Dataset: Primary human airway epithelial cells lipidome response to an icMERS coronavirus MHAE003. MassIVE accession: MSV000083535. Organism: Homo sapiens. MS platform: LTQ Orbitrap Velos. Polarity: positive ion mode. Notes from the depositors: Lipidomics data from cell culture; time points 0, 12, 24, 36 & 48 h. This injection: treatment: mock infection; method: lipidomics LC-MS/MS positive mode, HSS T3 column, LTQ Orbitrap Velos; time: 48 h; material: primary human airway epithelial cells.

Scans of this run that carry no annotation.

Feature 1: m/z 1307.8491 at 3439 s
515.5414; 2.5
640.5174; 2.2
681.4863; 8.7
743.7312; 2.9
766.7008; 2.6
770.7111; 5.6
787.0657; 19.0
853.7264; 3.3
854.8760; 5.1
890.2257; 6.6
942.6490; 12.5
944.0454; 8.2
1014.9247; 19.1
1015.9014; 44.6
1017.0306; 100.0
1104.9724; 5.6
1178.0656; 8.7
1201.3051; 15.8
1248.2905; 6.6
1290.1191; 13.9

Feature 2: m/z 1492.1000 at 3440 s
603.7198; 44.5
604.6810; 100.0
605.6053; 97.6
606.5934; 58.5
607.6233; 20.0
608.9722; 1.1
625.6562; 1.5
705.5942; 2.4
706.6944; 8.2
732.7274; 13.4
733.6099; 1.2
734.6244; 1.7
742.6638; 1.4
743.9427; 1.3
744.7598; 21.2
745.6514; 48.7
746.6464; 84.4
747.6473; 49.2
748.6422; 23.7
758.7083; 1.3
760.6396; 13.4
766.5853; 4.8
774.6769; 2.9
786.7056; 7.0
800.7279; 1.2
969.8673; 1.6
1433.3733; 1.7

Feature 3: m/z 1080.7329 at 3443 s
292.2153; 1.3
297.2675; 4.4
309.3383; 6.2
494.4130; 1.3
558.6345; 1.4
576.7258; 43.2
594.5826; 3.5
603.6010; 1.1
738.8424; 6.9
756.8048; 2.2
900.9033; 10.7
918.0696; 1.3
918.8470; 9.9
1048.7413; 1.2
1062.8464; 100.0
1063.9985; 2.4

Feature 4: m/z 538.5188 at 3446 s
183.1835; 1.3
184.1053; 1.8
197.1937; 2.6
239.2528; 3.0
267.2042; 3.6
281.1446; 2.2
282.2688; 4.8
283.2536; 3.4
310.3594; 1.7
396.4446; 1.4
482.4787; 3.5
502.6900; 3.1
505.2206; 7.3
520.6313; 100.0
521.3907; 31.0
522.0536; 1.1

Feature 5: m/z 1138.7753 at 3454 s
255.2276; 23.7
300.2425; 8.9
307.2649; 9.1
309.2886; 31.5
311.3593; 15.5
422.2882; 9.4
459.4518; 10.1
523.4304; 5.7
536.4007; 67.4
539.0647; 14.1
552.4316; 10.8
576.8619; 32.0
578.3553; 24.1
614.3102; 13.4
634.6782; 15.9
645.6281; 10.6
652.9454; 29.7
684.4811; 16.0
760.9100; 12.2
778.4387; 6.2
780.6394; 13.3
795.8818; 44.7
796.5743; 8.3
815.2274; 21.6
854.6843; 23.2
940.0923; 6.7
942.7354; 27.0
959.0736; 12.1
977.0282; 22.5
1007.0081; 10.6
1015.3171; 8.6
1038.8678; 15.9
1063.9086; 8.7
1078.6592; 13.2
1080.9056; 19.8
1120.9821; 100.0

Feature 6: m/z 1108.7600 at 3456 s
245.2955; 4.1
283.3187; 16.7
309.3266; 13.9
310.3680; 4.8
323.2636; 6.3
421.1753; 4.7
462.1261; 25.3
478.5092; 4.5
505.4093; 4.3
506.2096; 21.2
538.3063; 7.6
550.5130; 15.1
606.6206; 13.4
778.5897; 4.0
783.7043; 11.4
806.5568; 5.0
809.8705; 10.3
851.6332; 26.1
909.7432; 3.4
911.8923; 6.8
952.7738; 11.8
956.1354; 12.2
996.8372; 4.4
1039.3623; 5.3
1048.9312; 5.4
1066.2692; 12.4
1073.8381; 9.3
1077.4012; 17.6
1091.0637; 100.0

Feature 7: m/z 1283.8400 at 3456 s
266.2459; 8.3
426.9480; 9.6
467.3932; 9.8
504.5426; 3.1
566.7601; 23.8
696.5293; 13.6
716.6160; 9.4
718.8068; 100.0
775.0115; 12.1
786.7352; 14.5
1226.3788; 2.2
1239.8672; 11.5
1266.2958; 15.4

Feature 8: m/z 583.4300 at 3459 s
471.3008; 18.8
527.3635; 100.0
583.4258; 49.5

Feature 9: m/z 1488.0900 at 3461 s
91.0302; 5.1
121.0697; 6.5
141.0985; 6.7
167.0614; 4.9
184.0726; 59.9
265.2562; 7.3
523.2564; 5.7
532.8110; 5.5
563.2330; 5.2
603.5330; 100.0
641.7123; 6.0
672.0316; 6.1
708.2164; 6.4
897.4825; 6.8
1154.3915; 8.0
1223.9149; 5.6
1263.0458; 9.3
1268.5082; 9.9
1297.1935; 11.6
1300.7913; 7.5
1309.2057; 6.4

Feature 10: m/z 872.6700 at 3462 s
184.0865; 100.0
246.1467; 38.2
262.1483; 6.3
286.1732; 6.0
477.3240; 4.8
505.4812; 4.7
534.3718; 6.6
544.3993; 5.0
563.6378; 4.4
586.7852; 4.5
590.5881; 8.5
617.7451; 19.9
660.7535; 5.6
687.7123; 8.9
689.7264; 4.6
716.7806; 4.5
730.9788; 4.9
731.8723; 7.5
760.8148; 7.8
774.6748; 6.3
787.0493; 11.4
787.8068; 63.1
797.7318; 4.6
801.8405; 5.0
808.8440; 5.1
812.7626; 9.0
813.7931; 29.2
814.8043; 62.4
816.9492; 6.9
823.6381; 8.9
827.1188; 4.4
837.0116; 5.5
840.7581; 6.9
854.1150; 6.4
854.8257; 66.8
855.7660; 11.3

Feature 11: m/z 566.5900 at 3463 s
311.3407; 3.9
510.3354; 3.3
531.6741; 5.2
547.7648; 5.0
548.7919; 69.3
549.6747; 100.0
550.3430; 3.3

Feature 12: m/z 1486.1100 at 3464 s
577.6855; 34.4
600.5237; 3.2
601.5910; 30.1
603.7185; 28.6
604.5673; 2.9
627.6288; 55.0
699.5740; 2.9
718.6320; 93.4
719.3418; 2.8
732.7056; 6.8
740.7921; 7.9
741.7191; 10.8
742.7142; 13.5
744.6461; 14.5
745.4619; 3.6
753.6180; 3.4
759.7705; 3.8
760.7889; 49.8
766.0079; 3.4
766.7483; 3.0
767.8105; 20.3
768.6875; 100.0
771.8464; 3.5
782.8885; 8.0
786.7351; 12.2
812.8683; 4.4
813.9022; 5.4
859.5865; 3.1
865.7080; 4.0
901.8577; 3.8
951.9641; 8.5
1315.4742; 4.5
1330.7921; 4.0
1428.1636; 2.9
1438.3270; 3.0
1455.5743; 9.6
